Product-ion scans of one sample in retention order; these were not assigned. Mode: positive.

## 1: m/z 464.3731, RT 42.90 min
56.0504,131 | 57.0708,26 | 58.0660,25 | 71.0863,27 | 74.0608,632 | 74.0972,999
75.0642,24 | 75.1005,40 | 76.0400,31 | 76.0764,155 | 149.0234,150

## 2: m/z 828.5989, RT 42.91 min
59.0500,116 | 71.0863,159 | 87.0446,24 | 149.0234,999 | 150.0268,84 | 167.0339,106

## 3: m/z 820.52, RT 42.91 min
175.1327,544 | 193.9658,382 | 211.9769,521 | 229.0085,226 | 233.1739,295 | 242.0018,253
301.1410,239 | 306.0896,124 | 323.0931,107 | 324.1003,111 | 344.9889,111 | 357.2098,302
413.2638,280 | 427.2458,230 | 429.2612,999 | 430.2637,333 | 457.1178,92 | 505.2230,107

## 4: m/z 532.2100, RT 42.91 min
144.1747,999 | 149.0233,37 | 235.9770,315 | 236.9786,63 | 253.9875,302 | 254.9890,60
279.9660,20 | 281.9828,46 | 307.9616,72

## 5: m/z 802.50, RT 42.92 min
167.0339,81 | 168.0375,29 | 171.0053,37 | 189.0157,67 | 301.1407,326 | 302.1446,41
413.2659,999 | 414.2696,198

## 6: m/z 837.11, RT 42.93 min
233.1746,349 | 255.0079,124 | 255.9329,456 | 256.9295,339 | 273.1463,123 | 273.9434,357
339.1972,306 | 357.0184,415 | 357.2085,999 | 358.2115,115 | 375.2184,213 | 399.2137,143
413.2674,204 | 469.1435,115 | 505.2245,525 | 621.4164,116 | 737.5025,121 | 795.5440,139

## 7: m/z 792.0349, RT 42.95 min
149.0234,999 | 150.0267,97 | 167.0339,66 | 211.9762,34 | 263.0576,37 | 317.0111,30
319.0110,72 | 339.1973,177 | 340.2006,41 | 342.9897,39 | 344.9905,60 | 357.2083,651
358.2114,158 | 375.2191,197 | 376.2222,43 | 457.1161,28 | 505.2244,158 | 506.2283,45

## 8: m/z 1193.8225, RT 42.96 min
149.0233,252 | 150.0267,82 | 151.0284,21 | 167.0339,27 | 171.0052,106 | 189.0158,142
301.1407,465 | 302.1440,77 | 413.2659,999 | 414.2692,251 | 415.2732,20

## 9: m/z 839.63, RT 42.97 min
175.1329,803 | 193.9660,143 | 211.9768,170 | 233.1741,431 | 255.9326,332 | 256.9301,341
258.9279,177 | 273.9421,224 | 274.9405,155 | 276.9413,139 | 279.1576,178 | 339.1970,323
357.2079,999 | 358.2108,224 | 375.2197,351 | 413.2663,226 | 505.2230,388 | 506.2279,134

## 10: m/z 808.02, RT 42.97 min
149.0234,426 | 193.9773,201 | 301.1408,399 | 302.1442,381 | 303.1468,195 | 306.1019,390
307.1003,225 | 316.0136,480 | 317.0120,224 | 323.9821,258 | 324.1126,250 | 341.9928,830
342.9920,365 | 350.0916,321 | 413.2661,539 | 414.2694,999 | 415.2724,731 | 436.1073,227

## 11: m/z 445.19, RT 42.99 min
149.0235,39 | 149.0447,34 | 167.0555,79 | 225.0426,35 | 342.9953,26 | 359.0281,132
360.0287,42 | 361.0275,25 | 416.1476,74 | 417.1548,999 | 418.1578,290 | 419.1534,128

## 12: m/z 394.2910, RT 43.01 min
57.0708,104 | 71.0863,135 | 72.0896,30 | 149.0235,999 | 150.0267,422 | 151.0283,49
167.0340,20

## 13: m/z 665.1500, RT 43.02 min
149.0233,999 | 150.0267,104 | 157.1223,382 | 167.0553,123 | 171.1378,420 | 175.1329,962
176.1364,93 | 199.1692,920 | 200.1730,141 | 225.0433,104 | 227.2004,979 | 228.2039,185
233.1744,358 | 255.2315,605 | 256.2352,118 | 274.2738,236 | 285.0097,124 | 359.0283,622

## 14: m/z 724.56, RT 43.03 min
167.0340,26 | 171.1380,79 | 175.1330,45 | 199.1693,917 | 200.1726,128 | 227.2005,999
228.2039,164 | 255.2317,110 | 256.2346,21 | 336.3264,23 | 413.2655,39 | 447.2933,21
505.3344,24 | 563.3775,23 | 621.4189,21

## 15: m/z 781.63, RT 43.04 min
167.0337,56 | 281.1720,39 | 301.1408,126 | 393.2972,999 | 413.2660,477

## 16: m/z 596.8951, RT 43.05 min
105.0341,73 | 149.0234,999 | 150.0269,98 | 167.0340,50 | 187.0241,30 | 193.9657,25
211.9762,29 | 311.0403,55 | 329.0506,87 | 339.1982,120 | 355.0307,30 | 357.2085,483
358.2117,103 | 375.2192,166 | 376.2231,40 | 441.1747,44 | 442.1777,27 | 505.2241,51

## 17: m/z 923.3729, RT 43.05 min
139.0212,174 | 149.0234,108 | 161.0966,81 | 179.0529,86 | 193.0685,181 | 195.0839,999
196.0876,87 | 287.1102,81 | 302.1333,202 | 343.1722,294 | 357.1873,91 | 358.1954,732
359.1993,181 | 371.2045,105 | 386.2276,142 | 389.1594,142 | 390.1672,92 | 430.2160,183

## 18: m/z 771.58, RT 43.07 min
167.0340,22 | 171.0052,36 | 171.1381,25 | 175.1329,39 | 189.0158,54 | 255.2318,32
301.1408,323 | 302.1440,58 | 383.2025,24 | 413.2660,999 | 414.2693,298 | 415.2721,40

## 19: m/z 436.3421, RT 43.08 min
57.0708,134 | 71.0863,165 | 149.0234,999 | 150.0268,102 | 167.0341,41 | 227.2005,20

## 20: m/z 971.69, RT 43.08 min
149.0234,999 | 150.0266,93 | 167.0339,68 | 319.0108,69 | 339.1974,231 | 340.2007,53
342.9903,45 | 344.9901,60 | 355.2112,33 | 357.2083,734 | 358.2112,171 | 375.2189,124
437.1044,34 | 457.1157,35 | 461.2343,35 | 505.2245,280 | 506.2277,89 | 617.3497,62

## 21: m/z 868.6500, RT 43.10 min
121.0288,22 | 149.0234,999 | 150.0267,53 | 157.1224,57 | 167.0339,127 | 175.1330,121
193.9660,47 | 211.9766,103 | 227.2005,496 | 228.2040,79 | 233.1746,49 | 235.9770,40
253.9871,23 | 255.9327,236 | 273.9433,295 | 311.9010,35 | 337.8801,29 | 478.3680,46

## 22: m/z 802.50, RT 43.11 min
167.0337,84 | 168.0371,23 | 171.0052,36 | 189.0158,52 | 301.1406,306 | 302.1456,26
353.1267,21 | 413.2658,999 | 414.2690,200

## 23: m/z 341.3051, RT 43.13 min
55.0552,100 | 57.0344,290 | 57.0707,999 | 58.0740,47 | 67.0550,186 | 69.0706,191
71.0863,890 | 81.0705,329 | 83.0862,245 | 85.1018,586 | 89.0602,63 | 95.0861,452
97.1017,155 | 103.0758,46 | 109.1017,192 | 111.1172,74 | 123.1176,94 | 341.3041,95

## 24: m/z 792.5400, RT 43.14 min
149.0234,999 | 150.0267,96 | 167.0340,66 | 263.0574,36 | 317.0104,31 | 319.0109,82
337.1791,30 | 339.1973,177 | 340.2006,39 | 342.9906,32 | 344.9903,77 | 357.2083,628
358.2115,152 | 375.2191,182 | 376.2219,41 | 457.1152,33 | 505.2249,135 | 506.2275,36

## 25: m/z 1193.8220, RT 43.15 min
149.0234,409 | 150.0267,125 | 151.0285,32 | 167.0340,39 | 171.0053,109 | 189.0158,149
301.1408,470 | 302.1442,81 | 413.2661,999 | 414.2693,247 | 415.2725,24

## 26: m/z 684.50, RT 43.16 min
149.0234,999 | 157.1223,167 | 167.0340,91 | 175.1330,445 | 223.0632,104 | 225.0428,142
233.1748,159 | 285.0096,261 | 299.0612,158 | 312.3258,124 | 355.0696,176 | 356.8986,90
359.0283,439 | 360.0289,155 | 372.8936,170 | 382.8777,114 | 383.8847,108 | 460.2102,121

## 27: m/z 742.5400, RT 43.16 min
193.9661,413 | 211.9767,805 | 240.0803,150 | 242.0024,263 | 269.9970,151 | 285.9916,138
308.1419,248 | 310.1586,779 | 311.1640,317 | 312.1719,120 | 324.1014,128 | 329.1770,999
330.1797,199 | 338.1321,152 | 347.1877,458 | 364.1909,140 | 477.1933,477 | 478.1955,151

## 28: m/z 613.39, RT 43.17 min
105.0339,999 | 149.0233,421 | 193.9774,162 | 263.0573,180 | 306.1020,285 | 307.1000,210
316.0135,301 | 317.0115,211 | 319.0113,321 | 323.9827,168 | 324.1125,188 | 324.9805,162
326.9799,142 | 341.9927,544 | 342.9912,348 | 344.9899,284 | 350.0917,166 | 437.1075,142

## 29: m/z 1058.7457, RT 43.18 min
100.0761,24 | 105.0339,50 | 149.0234,166 | 193.9659,21 | 211.9765,74 | 323.0939,27
337.1793,40 | 339.1972,179 | 340.2003,39 | 355.1942,32 | 355.2090,30 | 357.2083,999
358.2113,202 | 375.2188,350 | 376.2220,79 | 416.1478,32 | 443.2242,25 | 505.2245,63

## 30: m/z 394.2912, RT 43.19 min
57.0707,110 | 58.0741,24 | 71.0863,129 | 72.0896,35 | 149.0234,999 | 150.0267,482
151.0282,68 | 167.0341,20

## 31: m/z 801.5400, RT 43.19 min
167.0339,261 | 168.0372,49 | 171.0051,29 | 189.0163,51 | 301.1407,300 | 353.1251,26
413.2660,999

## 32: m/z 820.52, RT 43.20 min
175.1330,190 | 193.9662,97 | 211.9763,174 | 229.0085,86 | 233.1745,74 | 301.1402,189
306.0894,68 | 317.1349,123 | 319.0110,82 | 344.9910,102 | 357.2092,127 | 375.2180,71
413.2668,106 | 427.2458,185 | 428.2498,152 | 429.2608,999 | 430.2644,319 | 493.2729,76

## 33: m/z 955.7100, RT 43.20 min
149.0234,999 | 150.0268,82 | 167.0340,70 | 175.1330,70 | 227.2003,80 | 240.0809,53
308.1425,138 | 310.1587,170 | 311.1651,78 | 319.0113,78 | 329.1772,302 | 339.1973,91
344.9903,65 | 347.1878,126 | 357.2086,404 | 358.2118,86 | 375.2193,106 | 505.2247,160

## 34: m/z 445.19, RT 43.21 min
149.0236,21 | 167.0554,47 | 211.9765,28 | 225.0429,23 | 359.0284,83 | 360.0290,28
416.1471,76 | 417.1549,999 | 418.1580,300 | 419.1534,135

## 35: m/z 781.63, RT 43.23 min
167.0340,69 | 281.1712,38 | 301.1408,132 | 393.2973,999 | 413.2660,497

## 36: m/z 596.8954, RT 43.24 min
105.0339,71 | 149.0234,999 | 150.0268,98 | 167.0339,52 | 187.0237,32 | 211.9760,29
311.0398,34 | 329.0501,72 | 337.1815,26 | 339.1975,116 | 342.9905,31 | 355.0294,27
357.2084,457 | 358.2112,115 | 375.2193,149 | 376.2217,38 | 441.1755,43 | 505.2249,49

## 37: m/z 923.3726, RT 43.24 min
71.0864,145 | 139.0213,198 | 149.0235,196 | 161.0960,86 | 179.0526,75 | 193.0684,198
195.0840,999 | 196.0878,108 | 302.1334,179 | 343.1725,268 | 357.1848,87 | 358.1958,718
359.1996,152 | 371.2044,106 | 386.2280,139 | 389.1604,194 | 390.1667,98 | 430.2170,180

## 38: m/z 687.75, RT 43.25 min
147.1170,37 | 149.0234,999 | 149.1325,32 | 150.0267,67 | 157.1224,50 | 161.1326,43
163.1481,32 | 167.0340,91 | 175.1329,124 | 233.1746,49 | 245.2262,121 | 263.2368,108
280.2636,31 | 298.3097,211 | 299.2572,66 | 299.3113,36 | 359.0282,45 | 685.4861,44

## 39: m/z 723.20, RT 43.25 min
150.0268,81 | 157.1224,128 | 167.0339,105 | 171.1380,330 | 175.1330,302 | 199.1693,913
200.1729,55 | 227.2005,999 | 228.2041,90 | 233.1744,128 | 255.2317,480 | 256.2357,47
301.1410,115 | 332.3171,37 | 413.2663,352 | 414.2693,107 | 505.3361,34 | 563.3747,34

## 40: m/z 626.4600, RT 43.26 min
149.0234,999 | 150.0268,74 | 157.1224,139 | 167.0339,86 | 175.1330,282 | 193.9655,52
211.9762,101 | 223.0634,80 | 225.0423,66 | 227.2005,834 | 233.1743,111 | 249.9563,385
250.9575,44 | 285.0093,186 | 299.0617,139 | 355.0697,210 | 359.0281,114 | 413.2635,44

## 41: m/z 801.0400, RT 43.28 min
167.0339,999 | 168.0371,138 | 279.1606,36 | 280.1626,23 | 301.1401,45 | 335.1142,23
342.1198,23 | 353.1261,30 | 413.2677,332

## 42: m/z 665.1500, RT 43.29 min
149.0234,880 | 157.1224,356 | 159.1380,106 | 167.0555,101 | 171.1380,317 | 175.1330,913
199.1693,914 | 200.1726,149 | 225.0427,104 | 227.2005,999 | 228.2042,207 | 233.1747,285
239.0923,95 | 255.2316,410 | 256.2361,102 | 274.2741,205 | 285.0089,140 | 359.0284,632

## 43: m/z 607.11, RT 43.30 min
133.0860,61 | 149.0234,437 | 157.1225,74 | 175.1331,156 | 217.1044,154 | 222.9910,209
227.0128,315 | 229.0087,999 | 241.0018,270 | 335.1162,426 | 336.1195,90 | 353.1269,937
354.1296,169 | 357.0189,133 | 359.0139,283 | 371.0070,106 | 371.1358,60 | 483.1332,115

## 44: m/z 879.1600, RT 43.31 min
245.9816,249 | 248.9475,206 | 264.9569,256 | 265.9619,999 | 266.9587,819 | 283.9687,162
293.8952,282 | 329.1780,220 | 348.1009,161 | 357.2090,303 | 372.8926,182 | 389.1599,161
413.2661,566 | 414.2672,168 | 416.1460,971 | 417.1530,341 | 417.2538,157 | 447.0958,176

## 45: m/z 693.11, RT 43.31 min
149.0234,999 | 150.0267,84 | 157.0860,227 | 157.1222,91 | 167.0339,115 | 175.0969,51
175.1329,225 | 233.1745,90 | 268.1001,74 | 301.1415,61 | 304.2839,54 | 328.9034,61
356.8980,79 | 372.8936,172 | 382.8776,102 | 383.8851,112 | 413.2664,144 | 467.2380,68

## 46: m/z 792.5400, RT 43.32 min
149.0234,999 | 150.0266,89 | 167.0339,63 | 211.9762,31 | 263.0575,49 | 291.0890,31
319.0108,92 | 326.9795,29 | 339.1975,169 | 340.2000,37 | 344.9900,70 | 357.2083,553
358.2115,142 | 375.2189,184 | 376.2221,38 | 457.1166,39 | 505.2244,154 | 506.2278,46

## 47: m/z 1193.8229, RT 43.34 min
149.0234,240 | 150.0267,74 | 167.0337,25 | 171.0053,105 | 189.0158,131 | 301.1408,459
302.1440,73 | 413.2660,999 | 414.2694,256 | 415.2723,21

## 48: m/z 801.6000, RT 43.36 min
167.0338,198 | 168.0369,49 | 171.0048,32 | 189.0160,37 | 301.1404,285 | 353.1276,29
413.2657,999

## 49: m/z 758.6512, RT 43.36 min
55.0550,23 | 57.0707,101 | 59.0500,89 | 71.0863,175 | 83.0498,28 | 101.0602,254
111.0444,434 | 112.0478,31 | 129.0548,999 | 130.0580,55 | 147.0651,272

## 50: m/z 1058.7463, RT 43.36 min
105.0339,57 | 149.0233,127 | 193.9663,25 | 211.9764,80 | 306.0904,25 | 323.0939,29
328.1797,26 | 337.1797,42 | 339.1971,169 | 340.2003,42 | 355.1942,35 | 355.2073,32
357.2083,999 | 358.2114,210 | 375.2189,395 | 376.2220,85 | 443.2236,24 | 505.2249,64

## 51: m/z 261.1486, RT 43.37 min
57.0707,183 | 71.0863,171 | 101.0602,126 | 111.0444,118 | 121.0287,59 | 129.0547,90
149.0234,999 | 150.0267,91

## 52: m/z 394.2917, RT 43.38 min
57.0708,113 | 58.0741,25 | 71.0863,137 | 72.0896,40 | 149.0234,999 | 150.0267,551
151.0282,68

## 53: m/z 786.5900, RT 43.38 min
189.0157,34 | 281.1722,75 | 282.1757,39 | 301.1411,167 | 302.1437,80 | 353.1266,31
393.2971,987 | 394.3007,999 | 395.3038,195 | 413.2656,455 | 414.2693,503 | 415.2710,93

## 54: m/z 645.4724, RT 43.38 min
149.0234,999 | 157.1223,216 | 167.0340,97 | 175.1329,552 | 193.9664,265 | 211.9764,405
233.1741,144 | 242.0020,89 | 244.0177,74 | 253.1409,111 | 256.2633,104 | 284.2945,212
285.2988,182 | 285.9909,84 | 306.0896,79 | 323.0929,84 | 324.0994,110 | 413.2674,140

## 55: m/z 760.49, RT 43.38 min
175.1331,273 | 212.0492,133 | 226.0650,299 | 227.2004,260 | 233.1746,121 | 240.0801,327
241.1796,849 | 254.0960,247 | 259.1898,688 | 260.1928,113 | 268.1113,330 | 308.1426,393
310.1595,765 | 311.1650,377 | 328.1788,237 | 329.1763,999 | 347.1875,370 | 357.2095,126

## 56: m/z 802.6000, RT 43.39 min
167.0340,49 | 171.0054,35 | 189.0159,54 | 301.1407,295 | 302.1441,44 | 413.2661,999
414.2693,217

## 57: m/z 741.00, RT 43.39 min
175.1330,199 | 193.9661,297 | 211.9766,555 | 240.0806,139 | 242.0021,147 | 308.1411,222
310.1588,815 | 311.1633,293 | 324.1017,127 | 329.1770,776 | 347.1880,359 | 364.1902,128
381.2973,999 | 382.3008,298 | 413.2669,215 | 477.1935,385 | 478.1961,130 | 589.3156,130

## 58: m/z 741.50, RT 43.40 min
175.1331,209 | 193.9662,373 | 211.9767,769 | 240.0807,185 | 242.0025,225 | 269.9972,150
285.9913,151 | 308.1411,280 | 310.1589,939 | 311.1637,327 | 329.1774,999 | 330.1805,185
347.1881,422 | 381.2975,965 | 382.3007,313 | 413.2665,274 | 477.1933,551 | 478.1967,150

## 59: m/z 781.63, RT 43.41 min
167.0339,72 | 281.1716,35 | 301.1406,112 | 393.2972,999 | 413.2661,413

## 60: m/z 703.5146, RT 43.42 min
149.0233,999 | 150.0266,279 | 151.0282,35 | 167.0338,71 | 175.1328,52 | 223.0634,25
285.0093,55 | 299.0611,45 | 312.3256,225 | 313.3288,55 | 329.1772,30 | 355.0694,50
359.0277,54 | 360.0287,22 | 393.2972,22

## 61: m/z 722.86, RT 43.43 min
149.0233,677 | 150.0268,45 | 157.1224,144 | 167.0339,78 | 171.1380,675 | 175.1330,331
189.0161,50 | 199.1692,250 | 227.2005,306 | 233.1746,142 | 255.2317,999 | 301.1407,278
302.1439,54 | 393.2974,100 | 394.3042,35 | 413.2660,916 | 414.2690,232 | 415.2741,39

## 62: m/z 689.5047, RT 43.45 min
245.2264,296 | 263.2366,261 | 291.2167,196 | 298.2743,200 | 298.3096,999 | 299.2576,240
299.3132,250 | 320.2555,190 | 359.0287,178 | 361.0246,264 | 381.2981,301 | 389.1592,192
390.1655,203 | 393.2972,237 | 413.2655,403 | 462.1893,411 | 465.2427,156 | 467.2377,471

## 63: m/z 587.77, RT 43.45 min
149.0234,999 | 157.1222,226 | 175.1331,555 | 202.9849,251 | 217.9983,732 | 218.9948,377
315.1092,216 | 315.1480,328 | 317.1814,231 | 330.1230,711 | 331.1210,391 | 333.1579,194
335.1159,280 | 348.1336,232 | 353.1267,671 | 357.2083,663 | 375.2189,260 | 413.2669,250

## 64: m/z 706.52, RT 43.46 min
149.0234,678 | 157.1223,199 | 171.1380,695 | 175.1330,500 | 199.1692,207 | 227.2003,230
233.1746,212 | 255.2317,999 | 256.2350,130 | 285.0088,135 | 287.0069,112 | 299.0615,117
313.3291,99 | 316.3205,145 | 357.0676,134 | 359.0279,110 | 361.0265,165 | 462.1890,164

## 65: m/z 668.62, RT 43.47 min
149.0234,999 | 149.1325,196 | 157.1223,249 | 167.0555,168 | 175.1330,588 | 225.0428,193
233.1744,261 | 275.2731,433 | 285.0095,437 | 293.2836,329 | 298.3100,332 | 299.0615,293
310.3103,675 | 341.3051,260 | 355.0701,366 | 359.0280,770 | 360.0281,237 | 413.2660,384

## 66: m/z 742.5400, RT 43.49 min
157.1224,248 | 175.1331,583 | 193.9663,301 | 211.9767,648 | 227.2005,230 | 233.1748,229
242.0025,205 | 299.0620,270 | 308.1422,284 | 310.1588,999 | 311.1638,345 | 329.1773,972
330.1800,211 | 347.1879,396 | 381.2976,817 | 382.3006,779 | 413.2667,587 | 477.1935,470

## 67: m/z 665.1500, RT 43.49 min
149.0234,256 | 157.1224,123 | 167.0556,55 | 171.1380,147 | 175.1330,355 | 199.1693,876
200.1727,146 | 225.0429,67 | 227.2005,999 | 228.2039,181 | 233.1745,131 | 239.0927,38
255.2317,209 | 256.2355,39 | 285.0096,80 | 299.0609,50 | 342.9960,45 | 359.0283,347

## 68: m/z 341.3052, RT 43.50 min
55.0551,83 | 57.0343,266 | 57.0707,999 | 58.0740,35 | 67.0550,152 | 69.0706,195
71.0863,910 | 72.0894,29 | 81.0704,257 | 83.0860,210 | 85.1018,583 | 89.0602,69
95.0860,451 | 97.1017,185 | 103.0757,36 | 109.1014,197 | 123.1172,44 | 341.3028,139

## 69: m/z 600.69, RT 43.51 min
149.0234,587 | 175.1327,263 | 217.9983,850 | 236.0097,170 | 306.1022,271 | 316.0140,350
319.0111,221 | 322.0236,300 | 323.9826,188 | 330.1231,999 | 341.9927,550 | 344.9893,193
348.0030,248 | 348.1332,335 | 350.0922,222 | 426.2535,213 | 436.1059,164 | 442.2456,189

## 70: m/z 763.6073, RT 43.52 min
57.0344,37 | 59.0499,216 | 71.0863,34 | 87.0445,35 | 115.0759,26 | 117.0912,26
129.0544,50 | 281.1722,101 | 393.2972,999 | 394.3009,270 | 395.3034,32

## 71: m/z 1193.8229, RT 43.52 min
149.0234,261 | 150.0267,75 | 167.0339,31 | 171.0053,93 | 189.0158,140 | 301.1407,447
302.1441,72 | 413.2660,999 | 414.2692,237 | 415.2716,22

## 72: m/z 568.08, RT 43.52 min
133.0857,103 | 149.0234,635 | 157.1223,258 | 167.0337,99 | 175.1330,445 | 227.2005,999
228.2040,138 | 233.1751,121 | 284.2948,182 | 358.1970,144 | 393.2968,135 | 407.8155,169
408.8180,89 | 425.8275,288 | 426.8279,186 | 443.8384,120 | 481.8149,160 | 555.3224,147

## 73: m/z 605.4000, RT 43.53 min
149.0233,482 | 217.9982,999 | 218.9953,259 | 263.0583,226 | 306.1027,243 | 307.0996,234
316.0142,291 | 319.0110,468 | 321.0062,216 | 322.0251,234 | 330.1230,805 | 331.1226,371
335.1159,434 | 341.9927,470 | 342.9913,324 | 344.9899,396 | 346.9855,217 | 353.1268,844

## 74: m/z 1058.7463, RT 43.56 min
105.0339,47 | 149.0234,77 | 211.9763,71 | 323.0936,28 | 328.1804,44 | 329.1786,27
337.1798,38 | 339.1972,178 | 340.2000,41 | 346.1912,25 | 355.1943,31 | 355.2097,30
357.2084,999 | 358.2114,204 | 375.2190,375 | 376.2221,80 | 443.2238,28 | 505.2245,70

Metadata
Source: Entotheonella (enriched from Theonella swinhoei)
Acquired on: Q Exactive
Title: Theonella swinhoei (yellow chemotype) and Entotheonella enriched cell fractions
